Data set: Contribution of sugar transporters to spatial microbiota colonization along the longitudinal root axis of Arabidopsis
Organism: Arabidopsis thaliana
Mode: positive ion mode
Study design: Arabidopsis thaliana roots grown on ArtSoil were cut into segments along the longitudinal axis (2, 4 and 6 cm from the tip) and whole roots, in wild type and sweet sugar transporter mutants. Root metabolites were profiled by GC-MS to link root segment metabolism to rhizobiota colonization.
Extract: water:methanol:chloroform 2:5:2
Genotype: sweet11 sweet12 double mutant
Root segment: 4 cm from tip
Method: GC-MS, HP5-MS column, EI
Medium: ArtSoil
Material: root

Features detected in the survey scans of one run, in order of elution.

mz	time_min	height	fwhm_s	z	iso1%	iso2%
87.0	17.06	3.3e3	2	-	-	-
113.0	17.06	3.2e3	2	-	-	-
210.1	17.06	2.9e3	2	-	-	-
140.1	17.06	2.1e3	2	-	-	-
88.0	17.06	1.9e3	2	-	-	-
200.1	17.06	1.9e3	3	-	-	-
286.2	17.06	1.8e3	1	-	-	-
224.1	17.06	1.7e3	2	-	-	-
124.1	17.06	1.6e3	2	-	-	-
158.0	17.06	1.3e3	2	-	-	-
291.1	17.08	4.6e3	2	-	-	-
292.1	17.08	1.8e3	2	-	-	-
204.1	17.09	6.2e3	3	-	-	-
239.0	17.09	5.3e3	2	-	-	-
373.1	17.09	3.9e3	2	1	36	28
225.0	17.09	3.7e3	2	-	-	-
142.0	17.09	2.9e3	2	-	-	-
389.1	17.09	2.5e3	2	1	31	-
205.1	17.09	2.2e3	4	-	-	-
190.0	17.09	2.0e3	2	-	-	-
395.1	17.09	1.6e3	2	-	-	-
240.0	17.09	1.6e3	2	-	-	-
195.0	17.09	1.6e3	4	-	-	-
197.0	17.09	1.5e3	3	-	-	-
226.0	17.09	1.5e3	3	-	-	-
280.0	17.09	1.4e3	2	-	-	-
217.1	17.09	8.6e3	3	-	-	-
398.1	17.09	7.9e3	2	1	32	18
255.1	17.09	7.9e3	2	1	27	-
318.1	17.09	5.3e3	2	-	-	-
305.1	17.09	4.9e3	2	-	-	-
407.1	17.09	4.5e3	2	1	29	-
181.0	17.09	3.9e3	2	-	-	-
370.1	17.09	3.8e3	2	-	-	-
394.1	17.09	3.6e3	2	-	-	-
387.1	17.09	3.4e3	2	1	35	-
169.0	17.09	3.1e3	2	-	-	-
433.2	17.09	2.9e3	2	-	-	-
245.0	17.09	2.8e3	3	-	-	-
432.2	17.09	2.6e3	2	-	-	-
383.1	17.09	2.1e3	2	1	39	29
319.1	17.09	1.9e3	2	-	-	-
346.1	17.09	1.9e3	3	-	-	-
333.1	17.09	1.6e3	3	1	36	26
332.0	17.09	1.5e3	3	-	-	-
307.0	17.09	1.3e3	2	-	-	-
422.1	17.10	8.3e3	2	1	38	25
587.3	17.10	6.8e3	2	1	52	28
369.1	17.10	6.7e3	2	-	-	-
270.1	17.10	5.6e3	2	-	-	-
345.1	17.10	4.7e3	2	-	-	-
308.0	17.10	3.2e3	2	-	-	-
497.2	17.10	3.0e3	2	1	42	-
306.1	17.10	2.3e3	2	-	-	-
371.1	17.10	1.9e3	2	1	38	-
367.0	17.10	1.9e3	2	-	-	-
231.0	17.10	1.7e3	3	-	-	-
469.1	17.10	1.7e3	2	-	-	-
434.1	17.10	1.5e3	2	-	-	-
381.0	17.10	1.4e3	2	-	-	-
267.0	17.10	1.3e3	5	-	-	-
230.1	17.10	5.2e3	3	-	-	-
331.1	17.10	1.8e3	4	-	-	-
172.0	17.12	1.6e3	2	-	-	-
531.3	17.12	1.4e3	2	-	-	-
140.0	17.12	1.3e3	2	-	-	-
325.1	17.12	9.6e3	2	1	33	-
128.1	17.12	9.0e3	2	-	-	-
183.1	17.12	9.0e3	2	-	-	-
100.0	17.12	4.8e3	2	-	-	-
155.0	17.12	3.6e3	4	-	-	-
324.1	17.12	2.8e3	2	-	-	-
154.0	17.12	2.8e3	2	-	-	-
259.1	17.12	2.7e3	2	1	29	17
184.0	17.12	2.6e3	3	-	-	-
210.0	17.12	2.6e3	2	-	-	-
297.1	17.12	2.6e3	2	-	-	-
114.0	17.12	2.1e3	2	-	-	-
426.1	17.12	2.1e3	2	1	43	19
188.0	17.12	2.0e3	2	-	-	-
488.2	17.12	2.0e3	1	-	-	-
102.0	17.12	1.7e3	3	-	-	-
182.0	17.12	1.4e3	4	-	-	-
218.1	17.12	3.4e3	6	-	-	-
274.1	17.12	2.6e3	2	1	29	19
516.2	17.12	2.5e3	1	1	49	25
253.0	17.12	2.1e3	4	-	-	-
158.0	17.12	1.8e3	2	-	-	-
139.0	17.12	1.8e3	2	-	-	-
179.0	17.12	1.3e3	3	-	-	-
216.0	17.13	2.2e3	2	-	-	-
232.0	17.13	1.5e3	4	-	-	-
235.0	17.19	1.3e3	2	-	-	-
335.1	17.19	2.7e3	2	1	32	-
103.0	17.20	7.9e3	3	1	13	-
334.1	17.20	5.3e3	2	-	-	-
172.0	17.20	2.9e3	2	-	-	-
394.1	17.20	2.2e3	2	-	-	-
221.0	17.20	1.8e3	3	-	-	-
189.0	17.20	1.7e3	3	-	-	-
305.0	17.20	1.9e3	2	-	-	-
364.1	17.20	1.3e3	2	-	-	-
253.0	17.26	2.3e3	3	-	-	-
266.9	17.29	3.0e3	2	-	-	-
326.9	17.29	2.1e3	2	-	-	-
416.0	17.29	1.3e3	2	-	-	-
369.1	17.29	1.3e3	2	-	-	-
430.1	17.29	1.0e4	2	-	-	-
431.1	17.29	6.6e3	2	1	30	14
295.1	17.29	4.7e3	2	1	30	24
401.0	17.29	2.7e3	2	1	40	28
324.9	17.29	1.8e3	2	-	-	-
343.0	17.29	1.7e3	2	-	-	-
264.9	17.29	1.5e3	2	-	-	-
341.0	17.29	5.6e3	2	1	36	-
415.0	17.29	2.6e3	2	-	-	-
503.1	17.29	1.8e3	2	1	49	-
205.0	17.29	1.6e3	2	-	-	-
174.0	17.31	1.5e3	2	-	-	-
144.0	17.31	1.6e3	2	-	-	-
70.0	17.32	3.3e3	2	-	-	-
284.1	17.33	6.1e3	2	1	18	-
152.1	17.33	2.3e3	2	-	-	-
123.0	17.33	1.7e3	2	-	-	-
331.1	17.37	2.3e3	2	1	31	-
368.1	17.38	1.7e3	2	-	-	-
117.0	17.39	8.5e3	2	1	16	-
116.0	17.39	3.6e3	2	-	-	-
161.0	17.39	2.0e3	2	-	-	-
393.1	17.55	1.4e3	2	1	43	-
85.0	17.57	2.8e3	6	-	-	-
98.0	17.57	4.7e3	2	-	-	-
194.1	17.57	1.8e3	2	-	-	-
66.9	17.58	1.9e3	8	-	-	-
319.1	17.61	2.4e3	3	-	-	-
205.0	17.61	2.3e3	3	-	-	-
290.1	17.61	6.0e3	3	1	28	16
342.1	17.61	1.4e3	2	-	-	-
165.1	17.62	1.6e3	2	-	-	-
221.1	17.69	3.6e3	2	-	-	-
204.0	17.69	2.3e3	8	-	-	-
295.0	17.69	2.0e3	2	1	30	-
203.1	17.77	2.0e3	2	-	-	-
355.3	17.79	1.3e3	2	-	-	-
204.1	17.80	5.1e3	3	-	-	-
205.0	17.80	1.6e3	5	-	-	-
315.1	17.82	1.2e4	2	1	30	13
459.1	17.82	1.5e3	2	1	42	-
84.0	17.82	1.5e3	5	-	-	-
217.1	17.83	9.1e3	3	-	-	-
218.1	17.83	2.9e3	3	-	-	-
89.0	17.83	1.6e3	3	-	-	-
161.0	17.83	1.4e3	2	-	-	-
219.0	17.83	1.3e3	3	-	-	-
299.0	17.83	1.2e4	3	1	27	14
129.0	17.83	3.7e3	3	-	-	-
357.1	17.83	3.6e3	2	1	31	23
247.1	17.83	3.3e3	2	-	-	-
160.0	17.83	2.5e3	2	-	-	-
331.0	17.83	1.6e3	2	-	-	-
471.1	17.84	1.4e3	2	1	48	-
387.1	17.84	9.2e3	2	1	35	24
157.0	17.84	2.4e3	2	-	-	-
203.1	17.84	1.9e3	4	-	-	-
314.0	17.84	1.5e3	3	-	-	-
118.9	17.84	1.4e3	46	-	-	-
264.9	17.85	1.3e3	1	-	-	-
217.1	17.91	1.0e4	2	-	-	-
204.1	17.91	4.1e3	2	-	-	-
230.1	17.91	2.2e3	2	-	-	-
407.1	17.91	1.5e3	2	-	-	-
228.0	17.91	1.3e3	2	-	-	-
315.1	17.91	8.1e3	2	1	30	19
357.1	17.91	7.1e3	2	1	38	17
160.1	17.91	6.7e3	2	-	-	-
129.0	17.91	6.1e3	2	-	-	-
218.1	17.91	3.0e3	3	-	-	-
101.0	17.91	2.7e3	3	-	-	-
116.0	17.91	2.4e3	2	-	-	-
203.1	17.91	2.3e3	2	-	-	-
283.0	17.91	2.1e3	2	1	29	-
89.0	17.91	2.0e3	2	-	-	-
211.0	17.91	2.0e3	2	-	-	-
472.1	17.91	1.6e3	2	-	-	-
219.0	17.91	1.5e3	2	-	-	-
224.9	17.91	1.3e3	2	-	-	-
247.1	17.92	8.5e3	2	1	26	18
191.0	17.92	4.8e3	3	-	-	-
157.0	17.92	4.2e3	2	-	-	-
314.1	17.92	3.7e3	2	-	-	-
161.0	17.92	3.5e3	2	-	-	-
331.1	17.92	3.2e3	2	1	33	19
130.0	17.92	2.9e3	3	-	-	-
471.2	17.92	2.8e3	2	-	-	-
186.0	17.92	2.0e3	2	-	-	-
205.0	17.92	2.0e3	2	-	-	-
189.0	17.92	1.8e3	2	-	-	-
143.0	17.92	1.6e3	2	-	-	-
171.0	17.92	1.5e3	2	-	-	-
244.0	17.92	1.3e3	2	-	-	-
